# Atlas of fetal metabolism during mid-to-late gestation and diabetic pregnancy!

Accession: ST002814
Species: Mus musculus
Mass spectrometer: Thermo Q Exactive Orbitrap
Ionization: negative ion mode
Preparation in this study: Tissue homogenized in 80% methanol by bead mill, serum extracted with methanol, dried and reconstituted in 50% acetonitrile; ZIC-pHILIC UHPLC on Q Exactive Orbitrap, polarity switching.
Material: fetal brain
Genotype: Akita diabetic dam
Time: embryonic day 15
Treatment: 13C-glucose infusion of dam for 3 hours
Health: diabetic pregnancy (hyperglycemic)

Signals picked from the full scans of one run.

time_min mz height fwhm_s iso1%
5.18 242.0415 2.9e4 25 -
5.18 447.0879 2.3e4 19 -
5.18 379.9893 1.6e4 28 -
5.18 129.9981 1.4e4 63 -
5.18 277.0125 1.3e4 16 -
5.23 298.9608 1.8e5 13 -
5.23 136.0383 1.3e5 28 -
5.23 225.0319 7.9e4 28 -
5.23 407.0652 7.4e4 19 -
5.23 380.9857 7.2e4 31 -
5.23 80.9724 6.9e4 28 -
5.23 293.1122 6.0e4 28 -
5.23 121.0486 5.1e4 28 -
5.23 610.1656 5.0e4 19 -
5.23 236.9914 3.4e4 31 -
5.23 154.0487 3.3e4 28 -
5.23 249.1474 2.7e4 171 -
5.23 78.9567 2.6e4 31 -
5.23 406.0694 2.5e4 16 -
5.23 224.0357 2.1e4 19 -
5.23 459.1714 2.0e4 16 -
5.23 184.9672 1.8e4 34 -
5.23 243.1442 1.7e4 22 -
5.23 324.9907 1.6e4 19 -
5.23 254.9931 1.3e4 16 -
5.28 303.0090 1.8e5 25 -
5.28 199.0078 9.2e4 22 -
5.28 182.9896 8.8e4 25 -
5.28 390.0772 7.5e4 28 -
5.28 265.0075 6.8e4 31 -
5.28 621.1050 6.2e4 19 -
5.28 317.0157 5.7e4 22 -
5.28 315.0003 5.6e4 25 -
5.28 191.0079 5.6e4 15 -
5.28 632.1472 5.5e4 19 -
5.28 199.0158 5.3e4 25 -
5.28 199.0747 5.2e4 19 -
5.28 443.0430 5.1e4 22 -
5.28 422.1403 4.5e4 25 -
5.28 302.0127 4.3e4 28 -
5.28 373.0510 3.6e4 35 -
5.28 93.0158 3.5e4 312 -
5.28 477.0561 3.3e4 12 -
5.28 429.0467 2.9e4 22 -
5.28 503.0524 2.8e4 16 -
5.28 160.0229 2.8e4 95 -
5.28 643.0861 2.7e4 15 -
5.28 94.9910 2.5e4 110 -
5.28 437.0352 2.3e4 19 -
5.28 327.0300 2.2e4 12 -
5.28 404.0930 1.7e4 12 -
5.28 514.0947 1.6e4 19 -
5.28 163.0106 1.5e4 12 -
5.34 192.0313 1.5e5 53 -
5.34 420.1244 9.0e4 28 19
5.34 373.0986 7.4e4 22 -
5.34 399.0480 5.2e4 15 -
5.34 261.0101 4.9e4 31 -
5.34 381.0280 4.6e4 25 -
5.34 191.0257 4.0e4 15 -
5.34 450.9767 4.0e4 31 -
5.34 414.1239 3.9e4 22 -
5.34 190.9915 3.7e4 19 -
5.34 413.0436 3.5e4 15 -
5.34 182.9289 3.4e4 37 -
5.34 187.0588 2.8e4 149 -
5.34 191.0540 2.3e4 35 -
5.34 191.0362 2.3e4 35 -
5.34 129.0215 2.0e4 22 -
5.34 217.0138 1.9e4 25 -
5.34 297.0123 1.7e4 15 -
5.39 85.0276 2.0e5 60 -
5.39 182.9535 8.1e4 69 -
5.39 388.0782 5.8e4 31 -
5.39 391.0297 5.2e4 15 -
5.39 393.1138 4.1e4 22 -
5.39 442.1195 3.7e4 22 -
5.39 127.0744 3.4e4 47 -
5.39 184.9505 2.9e4 154 -
5.39 212.9995 2.8e4 32 -
5.39 402.1040 2.7e4 22 -
5.39 365.0331 2.2e4 41 -
5.39 326.9814 2.1e4 22 -
5.39 261.0038 1.9e4 22 -
5.39 127.0380 1.9e4 86 -
5.39 219.0753 1.6e4 15 -
5.39 182.9399 1.5e4 50 -
5.44 372.9678 1.8e5 48 13
5.44 115.0016 1.2e5 35 -
5.44 99.0066 1.1e5 25 -
5.44 191.0455 7.6e4 25 -
5.44 191.0087 7.1e4 25 -
5.44 371.9715 5.4e4 32 -
5.44 191.0105 4.5e4 19 -
5.44 110.0339 2.7e4 28 -
5.44 184.9522 2.5e4 57 -
5.44 286.9892 2.2e4 22 -
5.44 365.0810 2.2e4 16 -
5.44 407.0927 2.1e4 15 -
5.44 240.1414 1.7e4 54 -
5.44 304.9994 1.6e4 22 -
5.44 191.0319 1.6e4 19 -
5.44 276.1067 1.2e4 19 -
5.44 126.0540 1.2e4 28 -
5.49 146.0801 2.4e5 28 7
5.49 351.0684 1.3e5 19 -
5.49 293.9950 1.1e5 48 -
5.49 435.0857 6.5e4 25 -
5.49 214.0810 6.1e4 25 -
5.49 116.0828 5.8e4 26 -
5.49 376.1153 4.8e4 25 -
5.49 264.0582 4.7e4 22 -
5.49 147.0246 4.2e4 19 -
5.49 412.1063 3.5e4 28 -
5.49 182.8959 3.0e4 98 -
5.49 364.9821 2.8e4 35 -
5.49 190.9991 2.6e4 32 -
5.49 190.9469 2.3e4 15 -
5.49 453.1624 2.0e4 19 -
5.49 171.0391 2.0e4 76 -
5.49 221.0580 2.0e4 25 -
5.49 96.9828 1.8e4 120 -
5.49 150.0210 1.6e4 15 -
5.49 450.9446 1.5e4 15 -
5.49 275.0072 1.4e4 13 -
5.49 127.0492 1.3e4 19 -
5.54 152.9936 2.5e5 22 -
5.54 187.0953 9.6e4 28 -
5.54 163.0590 7.2e4 32 -
5.54 190.9878 7.0e4 28 -
5.54 232.0806 5.0e4 38 -
5.54 343.0504 4.8e4 19 -
5.54 116.0740 4.7e4 23 -
5.54 129.0008 3.6e4 44 -
5.54 433.1906 3.2e4 25 -
5.54 116.0732 3.1e4 22 -
5.54 279.0964 2.4e4 31 -
5.54 275.0861 2.1e4 22 -
5.54 124.9695 1.9e4 66 -
5.54 116.0752 1.9e4 16 -
5.54 216.0971 1.8e4 22 -
5.54 109.0387 1.7e4 34 -
5.54 298.0907 1.7e4 16 -
5.59 171.0754 5.0e4 42 -
5.59 265.0422 4.6e4 26 -
5.59 433.1194 4.5e4 22 -
5.59 148.0608 4.1e4 23 -
5.59 317.0967 3.4e4 23 -
5.59 210.0587 2.5e4 20 -
5.59 117.0667 2.5e4 19 -
5.59 454.1467 2.3e4 20 -
5.59 152.0332 2.2e4 143 -
5.59 239.5646 2.2e4 16 -
5.59 182.9753 2.1e4 94 -
5.59 140.9761 2.0e4 29 -
5.59 272.0166 2.0e4 26 -
5.59 320.0961 1.7e4 23 -
5.59 168.0620 1.7e4 16 -
5.59 185.0549 1.7e4 20 -
5.59 143.0104 1.6e4 32 -
5.59 113.9939 1.5e4 22 -
5.59 296.2572 1.2e4 25 -
5.65 207.0488 2.4e5 26 9
5.65 116.0653 5.9e4 20 -
5.65 116.0850 5.2e4 16 -
5.65 302.1334 4.3e4 29 -
5.65 192.0857 3.4e4 23 -
5.65 406.1082 3.2e4 29 -
5.65 137.0254 1.9e4 57 -
5.65 308.0965 1.3e4 22 -
5.65 125.0336 1.2e4 16 -
5.71 233.0758 1.1e5 26 -
5.71 784.1441 8.5e4 23 31
5.71 150.0399 7.4e4 29 -
5.71 202.0699 7.0e4 35 -
5.71 184.9666 4.8e4 16 -
5.71 240.0526 3.7e4 26 -
5.71 391.5683 3.3e4 26 -
5.71 188.9371 2.7e4 35 -
5.71 298.9112 2.4e4 41 -
5.71 306.0555 2.3e4 20 -
5.71 215.0452 2.3e4 26 -
5.71 417.1519 1.9e4 16 -
5.71 455.0934 1.9e4 13 -
5.71 336.1176 1.8e4 13 -
5.71 290.0270 1.8e4 23 -
5.71 355.0950 1.7e4 13 -
5.76 116.9264 7.7e4 16 -
5.76 143.0441 5.7e4 32 -
5.76 194.9038 5.4e4 23 -
5.76 228.0468 3.0e4 16 -
5.76 220.9342 2.2e4 26 -
5.76 342.0400 1.5e4 13 -
5.81 172.9558 2.3e5 44 -
5.81 140.9842 2.3e5 79 -
5.81 149.0433 1.6e5 26 -
5.81 209.0749 6.7e4 26 -
5.81 145.0597 5.4e4 26 -
5.81 304.9785 5.1e4 23 -
5.81 296.0713 4.6e4 26 -
